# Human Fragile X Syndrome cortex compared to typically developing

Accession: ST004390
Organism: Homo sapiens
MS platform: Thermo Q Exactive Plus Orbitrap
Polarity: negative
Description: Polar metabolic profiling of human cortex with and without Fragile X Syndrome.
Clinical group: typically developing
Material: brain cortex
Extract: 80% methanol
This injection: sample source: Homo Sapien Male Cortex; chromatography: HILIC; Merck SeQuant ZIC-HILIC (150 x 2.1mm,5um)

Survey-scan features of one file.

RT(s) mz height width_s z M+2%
85 786.530 5.1e5 12 1 -
85 857.520 4.7e5 12 1 22
86 416.761 5.0e5 9 2 -
87 788.547 1.7e6 12 1 14
87 888.626 1.1e6 13 1 29
87 393.769 8.8e5 10 2 -
87 690.906 3.9e5 9 2 -
88 339.200 7.5e5 25 - -
88 906.636 7.2e5 15 1 16
88 904.620 6.7e5 15 1 -
90 748.930 6.1e5 10 2 -
91 785.949 3.8e6 12 2 -
91 771.933 3.6e6 10 2 -
91 734.914 1.5e6 10 2 -
91 102.055 4.5e5 12 - -
93 106.040 2.9e6 10 1 -
93 107.035 8.1e5 10 - -
93 83.024 6.9e5 10 - -
93 109.040 5.1e5 29 - -
93 132.056 4.9e5 12 - -
93 145.051 3.9e5 6 - -
94 850.470 1.3e6 10 2 -
94 836.454 9.7e5 10 2 -
94 103.556 5.0e5 12 - -
94 952.502 4.2e5 10 2 -
94 283.264 6.0e6 26 1 2
96 325.185 1.5e6 23 - -
96 101.944 5.9e5 6 - -
97 103.613 6.3e5 6 - -
97 265.148 1.8e7 13 1 4
97 311.169 2.0e6 20 1 3
98 255.233 1.0e7 24 1 1
98 297.153 1.0e6 16 1 3
99 568.269 3.9e5 23 - -
100 931.497 2.2e7 13 2 -
100 917.482 1.5e7 13 2 -
100 945.512 1.4e6 13 2 -
100 103.501 1.1e6 4 - -
100 103.557 1.1e6 9 - -
100 101.944 7.9e5 10 - -
